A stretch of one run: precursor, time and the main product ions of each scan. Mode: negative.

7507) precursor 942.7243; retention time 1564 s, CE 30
112.987:221 | 168.044:50 | 281.249:1000 | 393.374:472

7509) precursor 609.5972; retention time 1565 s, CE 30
68.015:839 | 78.114:686 | 118.110:709 | 143.162:709 | 235.192:1000 |
272.747:858 | 310.212:880 | 327.829:748 | 386.286:837 | 393.054:795 |
456.286:844 | 520.531:778

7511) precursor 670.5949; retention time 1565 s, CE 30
52.906:792 | 61.988:1000 | 74.880:791 | 197.207:861 | 200.788:687 |
247.052:743 | 273.278:756 | 374.269:809 | 377.912:743 | 406.345:936 |
418.779:786 | 552.667:912

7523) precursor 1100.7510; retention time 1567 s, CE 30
89.025:54 | 101.025:79 | 112.987:1000 | 113.026:160 | 265.862:45 |
281.249:61 | 430.142:47 | 648.370:55 | 759.067:44 | 813.492:52 |
850.082:45 | 880.327:44 | 904.319:43 | 1005.107:51

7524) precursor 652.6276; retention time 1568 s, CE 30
60.888:728 | 63.907:796 | 88.077:834 | 110.898:997 | 241.840:878 |
253.149:812 | 294.792:815 | 376.398:947 | 417.084:962 | 507.287:847 |
515.777:895 | 538.503:865 | 545.242:1000

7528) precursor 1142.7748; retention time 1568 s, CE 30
96.971:32 | 126.981:38 | 403.065:140 | 421.076:781 | 569.177:24 |
818.668:25 | 821.137:26 | 894.310:25 | 1142.775:1000

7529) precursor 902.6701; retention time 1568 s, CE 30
74.924:42 | 140.013:71 | 196.039:86 | 255.233:67 | 281.248:43 |
283.243:433 | 327.234:420 | 347.416:39 | 395.390:1000 | 396.394:42 |
532.009:41 | 573.180:41 | 727.634:49 | 873.967:48

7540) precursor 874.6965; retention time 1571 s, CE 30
78.959:267 | 168.044:729 | 169.047:30 | 253.217:81 | 255.233:411 |
281.249:1000 | 282.252:113 | 337.311:66 | 365.343:73 | 813.688:33 |
814.693:698 | 815.696:33

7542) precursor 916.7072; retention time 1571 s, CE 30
112.987:115 | 168.044:46 | 227.202:121 | 255.233:1000 | 393.374:434 |
394.377:30 | 421.406:43

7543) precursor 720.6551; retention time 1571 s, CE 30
70.038:892 | 106.972:223 | 167.079:191 | 307.906:225 | 375.364:336 |
387.445:250 | 418.406:1000 | 424.919:250 | 434.404:306 | 520.765:279 |
546.302:244 | 574.444:238 | 621.203:268 | 630.255:238

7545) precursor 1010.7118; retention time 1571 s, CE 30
112.987:1000 | 281.249:121

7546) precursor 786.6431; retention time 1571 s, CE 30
255.233:1000 | 281.249:35 | 337.312:45 | 365.343:491 | 548.406:36

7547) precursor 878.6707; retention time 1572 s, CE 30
140.013:37 | 331.264:1000 | 332.268:33 | 367.358:449

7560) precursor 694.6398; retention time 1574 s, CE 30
81.932:231 | 200.849:219 | 210.919:235 | 227.962:312 | 263.237:335 |
366.374:267 | 392.390:1000 | 423.169:276 | 516.751:247 | 634.376:321 |
643.172:259 | 648.632:416

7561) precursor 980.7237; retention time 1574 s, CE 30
78.959:256 | 96.971:39 | 241.012:1000 | 259.022:783 | 980.724:460

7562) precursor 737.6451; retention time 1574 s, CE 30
61.988:1000

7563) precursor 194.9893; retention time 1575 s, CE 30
130.994:1000 | 194.990:31

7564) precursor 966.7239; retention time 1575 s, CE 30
168.044:38 | 224.070:39 | 259.243:113 | 303.233:1000 | 304.237:39 |
395.390:663 | 620.466:37

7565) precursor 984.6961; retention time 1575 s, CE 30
112.987:1000

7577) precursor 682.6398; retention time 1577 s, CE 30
53.022:917 | 55.942:664 | 63.014:654 | 87.038:673 | 210.848:1000 |
339.862:809 | 428.158:864 | 511.886:978

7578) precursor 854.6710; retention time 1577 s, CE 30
281.249:1000 | 309.280:50 | 337.312:57 | 365.343:43 | 393.374:305

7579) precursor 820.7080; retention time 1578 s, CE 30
69.058:60 | 69.061:333 | 87.009:942 | 127.041:422 | 144.993:405 |
145.052:1000 | 306.937:40 | 320.234:47 | 353.729:38

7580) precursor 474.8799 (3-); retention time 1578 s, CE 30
112.920:747 | 127.157:781 | 140.051:685 | 157.995:882 | 303.268:782 |
341.948:838 | 383.749:724 | 401.715:774 | 435.473:773 | 731.012:1000 |
747.119:901 | 1055.343:877

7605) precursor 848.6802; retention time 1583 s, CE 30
125.856:47 | 173.046:90 | 223.145:45 | 235.057:45 | 255.233:1000 |
266.816:48 | 339.327:397 | 375.651:45 | 478.341:52 | 542.633:46

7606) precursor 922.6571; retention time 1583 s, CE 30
140.013:40 | 281.249:1000 | 393.374:312

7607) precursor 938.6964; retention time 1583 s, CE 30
112.987:1000 | 228.803:40 | 279.233:35 | 281.249:405 | 393.374:62 |
412.710:31 | 533.328:30 | 878.845:30 | 907.826:32

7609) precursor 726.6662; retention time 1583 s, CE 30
61.988:603 | 151.052:458 | 183.135:432 | 253.218:520 | 272.198:483 |
424.416:1000 | 573.167:513

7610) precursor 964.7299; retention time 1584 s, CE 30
67.055:44 | 78.959:190 | 122.011:43 | 199.859:47 | 227.783:56 |
241.012:1000 | 259.023:300 | 281.249:52 | 419.259:41 | 465.216:42 |
502.941:45 | 896.401:43 | 912.296:45 | 964.729:469

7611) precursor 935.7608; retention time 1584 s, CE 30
80.018:305 | 116.943:277 | 140.135:294 | 184.019:270 | 186.966:289 |
187.190:261 | 227.783:1000 | 253.267:323 | 357.942:305 | 545.697:307 |
566.783:305 | 576.163:306 | 814.060:319 | 830.287:328

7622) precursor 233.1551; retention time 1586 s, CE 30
83.051:19 | 116.922:9 | 233.155:1000

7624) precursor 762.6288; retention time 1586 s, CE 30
68.996:331 | 112.987:1000

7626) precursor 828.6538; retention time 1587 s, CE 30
77.938:33 | 130.106:34 | 140.013:44 | 189.166:34 | 249.840:31 |
255.233:1000 | 276.073:32 | 281.249:363 | 367.360:49 | 393.375:317 |
456.122:33 | 477.690:35 | 755.382:34 | 757.302:39

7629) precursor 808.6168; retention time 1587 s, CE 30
68.096:36 | 86.046:40 | 88.984:35 | 97.067:257 | 101.025:162 |
115.922:1000 | 140.180:42 | 158.976:360 | 159.067:67 | 181.224:33 |
283.691:39 | 321.336:37 | 748.994:37

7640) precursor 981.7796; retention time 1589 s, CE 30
161.831:30 | 253.218:59 | 255.233:68 | 281.249:1000 | 282.252:408 |
473.448:30 | 562.488:42 | 671.504:38

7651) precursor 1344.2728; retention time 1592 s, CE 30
237.223:114 | 263.238:91 | 349.348:85 | 366.375:94 | 367.358:83 |
392.390:346 | 408.385:71 | 600.609:42 | 616.607:67 | 618.622:127 |
648.632:1000 | 649.636:112

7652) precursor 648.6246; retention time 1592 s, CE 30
237.223:339 | 263.238:248 | 266.249:53 | 349.348:260 | 366.375:212 |
367.359:151 | 392.390:1000 | 393.394:30 | 408.385:164 | 600.610:71 |
616.607:79 | 618.622:123 | 648.633:115

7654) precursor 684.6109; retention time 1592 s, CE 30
132.000:553 | 178.160:807 | 187.181:589 | 227.929:1000 | 317.375:706 |
522.303:663 | 540.324:697 | 588.882:667 | 633.012:673

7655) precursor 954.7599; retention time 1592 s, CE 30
253.218:170 | 255.233:462 | 281.249:1000 | 282.252:50 | 283.264:71

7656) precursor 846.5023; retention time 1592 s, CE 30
112.987:168 | 129.126:161 | 130.994:1000 | 208.817:145 | 227.824:157 |
236.194:162 | 261.838:191 | 521.140:173 | 542.980:195 | 604.749:191

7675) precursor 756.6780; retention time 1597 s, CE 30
253.217:47 | 255.234:56 | 267.233:209 | 284.260:62 | 316.286:57 |
365.379:150 | 393.374:46 | 410.401:168 | 411.385:785 | 436.415:71 |
454.427:557 | 466.427:368 | 692.659:51 | 710.670:1000

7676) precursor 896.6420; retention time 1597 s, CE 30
140.013:37 | 253.217:56 | 281.249:1000 | 282.252:32 | 367.359:315

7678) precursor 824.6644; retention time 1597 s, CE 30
68.996:242 | 112.987:1000

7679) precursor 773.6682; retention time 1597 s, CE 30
61.988:1000

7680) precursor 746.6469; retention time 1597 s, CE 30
78.002:212 | 114.144:200 | 134.912:238 | 141.011:219 | 165.920:207 |
372.940:226 | 377.763:228 | 411.386:320 | 454.428:399 | 466.426:362 |
559.623:263 | 710.667:1000

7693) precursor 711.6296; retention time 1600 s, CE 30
61.988:1000 | 88.041:94 | 182.968:78 | 267.233:248 | 268.236:124 |
365.380:579 | 366.383:105 | 410.400:118 | 411.384:757 | 412.388:574 |
454.427:346 | 455.430:280 | 466.426:240 | 467.430:316

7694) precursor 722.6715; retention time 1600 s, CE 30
168.810:874 | 291.249:830 | 310.085:1000 | 475.252:879 | 609.011:978

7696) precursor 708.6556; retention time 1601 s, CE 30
71.091:203 | 71.092:193 | 245.264:132 | 263.238:252 | 321.103:150 |
350.401:158 | 356.684:152 | 362.110:163 | 363.363:207 | 364.759:133 |
406.407:1000 | 422.399:145 | 645.551:164 | 662.648:514

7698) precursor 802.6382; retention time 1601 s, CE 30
255.233:1000 | 367.359:283

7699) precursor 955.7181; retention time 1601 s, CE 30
112.987:1000 | 253.217:76 | 255.233:31 | 281.249:167 | 827.707:116

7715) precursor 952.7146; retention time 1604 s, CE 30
112.987:1000

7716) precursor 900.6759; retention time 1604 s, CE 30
78.959:342 | 152.997:562 | 281.249:406 | 393.374:516 | 395.390:1000 |
396.394:47 | 417.242:81 | 531.381:99 | 549.393:95

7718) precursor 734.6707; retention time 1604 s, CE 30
57.927:786 | 99.101:733 | 130.826:803 | 309.324:937 | 331.182:703 |
388.014:834 | 432.422:1000 | 568.548:901 | 663.858:982

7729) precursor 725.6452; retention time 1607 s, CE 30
61.988:1000 | 69.930:390 | 87.879:71 | 103.877:61 | 104.004:88 |
196.137:70 | 256.757:68 | 530.186:80

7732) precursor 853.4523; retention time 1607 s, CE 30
61.988:1000

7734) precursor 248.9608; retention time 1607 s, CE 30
103.921:39 | 112.987:1000 | 154.975:41

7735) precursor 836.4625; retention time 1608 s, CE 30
84.012:869 | 163.033:868 | 197.976:939 | 306.331:780 | 338.695:837 |
489.551:957 | 521.446:1000 | 715.805:800

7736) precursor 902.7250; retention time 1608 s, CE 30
255.233:1000 | 393.374:160 | 604.472:58

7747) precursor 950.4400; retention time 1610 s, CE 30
115.922:1000 | 158.976:238

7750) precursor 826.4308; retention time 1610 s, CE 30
95.038:779 | 98.879:839 | 159.127:693 | 281.247:648 | 303.237:713 |
317.934:833 | 331.682:744 | 398.772:889 | 400.062:838 | 407.095:719 |
510.582:805 | 530.486:879 | 536.083:1000 | 812.575:883

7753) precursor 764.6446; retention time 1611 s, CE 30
68.996:123 | 112.987:1000 | 227.912:96 | 255.233:103 | 284.691:92 |
297.222:100 | 394.753:91 | 640.550:99

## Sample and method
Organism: Homo sapiens
Acquired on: Thermo Q Exactive Orbitrap
Extract: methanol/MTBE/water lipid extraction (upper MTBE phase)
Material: pancreatic cancer cells
Strain: MiaPaCa-2
Sample: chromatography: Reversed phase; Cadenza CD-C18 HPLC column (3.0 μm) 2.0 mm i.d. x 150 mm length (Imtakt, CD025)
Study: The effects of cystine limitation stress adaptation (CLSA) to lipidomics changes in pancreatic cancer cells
